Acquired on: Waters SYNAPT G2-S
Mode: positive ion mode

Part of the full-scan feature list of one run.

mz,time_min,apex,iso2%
233.111,9.55,3.0e2,-
111.962,9.55,2.1e2,-
91.498,9.55,1.9e2,-
93.967,9.55,1.2e2,-
239.160,9.57,4.0e2,-
131.943,9.57,2.4e2,-
261.127,9.57,2.3e2,-
206.185,9.57,1.8e2,-
267.192,9.57,1.6e2,-
194.114,9.59,3.5e2,-
236.166,9.59,3.4e2,-
312.328,9.59,2.8e2,-
331.192,9.59,2.8e2,-
138.967,9.59,2.7e2,-
189.087,9.59,2.7e2,-
126.954,9.59,2.4e2,-
151.070,9.59,1.9e2,-
214.914,9.61,3.0e2,-
223.112,9.61,1.1e2,-
371.210,9.63,4.2e2,-
500.390,9.63,3.2e2,-
195.905,9.63,3.2e2,-
249.145,9.63,3.1e2,-
293.113,9.63,1.9e2,-
133.095,9.64,3.4e2,-
127.973,9.64,2.1e2,-
146.975,9.64,2.0e2,-
125.090,9.64,2.0e2,-
195.133,9.64,2.0e2,-
257.172,9.64,1.9e2,-
149.018,9.68,4.7e2,-
175.143,9.68,4.2e2,-
193.155,9.68,3.7e2,-
247.891,9.68,1.8e2,-
371.232,9.68,1.2e2,-
267.156,9.70,4.0e2,-
119.079,9.70,2.3e2,-
339.180,9.70,2.1e2,-
142.961,9.70,1.7e2,-
203.103,9.70,1.6e2,-
92.959,9.70,1.6e2,-
268.908,9.70,1.2e2,-
284.235,9.72,2.7e2,-
114.085,9.72,2.6e2,-
411.183,9.72,2.0e2,-
345.204,9.72,1.7e2,-
230.888,9.72,1.7e2,-
225.105,9.72,1.1e2,-
179.060,9.74,2.8e2,-
284.294,9.74,2.7e2,-
227.125,9.74,2.2e2,-
179.102,9.74,2.1e2,-
461.181,9.74,1.7e2,-
211.126,9.75,3.3e2,-
90.501,9.75,2.6e2,-
271.150,9.75,2.3e2,-
285.289,9.75,2.1e2,-
158.091,9.75,1.9e2,-
209.150,9.75,1.6e2,-
107.078,9.77,2.6e2,-
181.102,9.77,2.5e2,-
229.066,9.77,2.0e2,-
219.132,9.78,2.6e2,-
121.094,9.78,2.4e2,-
357.171,9.78,1.6e2,-
232.986,9.78,1.5e2,-
262.110,9.80,2.9e2,-
253.139,9.80,2.9e2,-
163.143,9.80,2.4e2,-
265.139,9.80,1.9e2,-
317.048,9.80,1.7e2,-
253.175,9.80,1.6e2,-
181.153,9.80,1.4e2,-
99.952,9.80,1.2e2,-
305.214,9.81,1.0e2,-
191.101,9.84,2.8e2,-
192.944,9.84,2.3e2,-
199.143,9.84,2.3e2,-
237.143,9.84,2.3e2,-
297.214,9.84,1.8e2,-
87.996,9.84,1.6e2,-
221.149,9.84,1.6e2,-
129.065,9.84,1.2e2,-
77.031,9.84,1.1e2,-
234.219,9.90,3.0e2,-
207.171,9.90,2.8e2,-
189.159,9.90,1.8e2,-
201.883,9.90,1.8e2,-
383.216,9.90,1.5e2,-
374.280,9.91,3.6e2,-
119.079,9.91,2.4e2,-
149.126,9.91,2.1e2,-
261.145,9.91,1.6e2,-
267.193,9.93,3.2e2,-
281.171,9.93,3.0e2,-
441.306,9.93,2.5e2,-
78.992,9.93,2.3e2,-
213.159,9.93,2.1e2,-
111.961,9.93,1.7e2,-
277.177,9.93,1.7e2,-
307.150,9.93,1.3e2,-
209.111,9.94,3.2e2,-
309.204,9.94,2.2e2,-
109.094,9.94,2.2e2,-
251.123,9.94,1.8e2,-
207.134,9.94,1.7e2,-
657.328,9.96,3.7e2,-
195.133,9.96,3.1e2,-
149.053,9.96,2.7e2,-
216.126,9.96,2.1e2,-
147.111,9.96,1.5e2,-
235.127,9.96,1.3e2,-
289.137,9.96,1.2e2,-
197.124,9.98,2.7e2,-
271.150,9.98,2.1e2,-
151.106,9.98,1.9e2,-
354.200,9.98,1.6e2,-
315.215,10.00,3.7e2,-
213.108,10.00,2.8e2,-
293.110,10.00,2.6e2,-
124.957,10.01,3.9e2,-
251.159,10.01,2.8e2,-
156.884,10.01,2.7e2,-
175.071,10.01,2.2e2,-
361.181,10.01,2.0e2,-
311.200,10.01,1.9e2,-
217.117,10.01,1.9e2,-
90.499,10.01,1.8e2,-
227.125,10.01,1.7e2,-
93.967,10.01,1.7e2,-
138.984,10.01,1.5e2,-
102.006,10.03,2.9e2,-
163.143,10.03,2.7e2,-
121.094,10.03,1.7e2,-
255.119,10.03,1.4e2,-
337.205,10.03,1.4e2,-
126.965,10.05,3.8e2,-
341.195,10.05,3.3e2,-
209.149,10.10,3.7e2,-
181.104,10.10,3.2e2,-
261.128,10.10,3.1e2,-
304.281,10.10,3.0e2,-
111.084,10.10,2.8e2,-
284.293,10.10,2.6e2,-
219.172,10.10,2.2e2,-
308.208,10.10,2.2e2,-
135.986,10.10,1.8e2,-
92.960,10.10,1.7e2,-
151.070,10.10,1.6e2,-
179.102,10.10,1.6e2,-
291.156,10.12,4.5e2,-
237.143,10.12,4.5e2,-
157.078,10.12,3.9e2,-
142.960,10.12,2.7e2,-
197.912,10.12,2.2e2,-
219.135,10.13,4.8e2,-
235.166,10.13,4.3e2,-
99.962,10.13,4.2e2,-
124.080,10.13,4.1e2,-
140.989,10.13,3.9e2,-
317.051,10.13,3.2e2,-
491.297,10.13,2.8e2,-
253.138,10.13,2.4e2,-
172.972,10.13,1.9e2,-
479.237,10.13,1.9e2,-
191.104,10.13,1.7e2,-
283.153,10.13,1.4e2,-
236.166,10.15,4.6e2,-
237.147,10.15,2.7e2,-
112.960,10.15,2.3e2,-
225.908,10.15,2.2e2,-
193.158,10.15,2.2e2,-
207.131,10.15,2.1e2,-
131.079,10.15,2.1e2,-
302.080,10.15,1.9e2,-
147.111,10.15,1.5e2,-
173.090,10.15,1.3e2,-
429.256,10.15,1.3e2,-
275.160,10.16,2.9e2,-
265.176,10.16,2.6e2,-
309.183,10.16,2.6e2,-
133.094,10.16,2.0e2,-
165.064,10.16,1.7e2,-
118.080,10.16,1.4e2,-
167.101,10.16,1.4e2,-
351.257,10.18,3.7e2,-
230.887,10.18,2.4e2,-
242.884,10.18,1.7e2,-
297.167,10.18,1.6e2,-
291.193,10.18,1.5e2,-
126.953,10.19,3.4e2,-
315.180,10.19,2.4e2,-
383.217,10.19,1.9e2,-
299.108,10.19,1.6e2,-
217.880,10.19,1.0e2,-
437.270,10.21,3.9e2,-
189.159,10.21,3.1e2,-
97.984,10.21,2.3e2,-
215.885,10.21,2.2e2,-
321.092,10.21,1.1e2,-
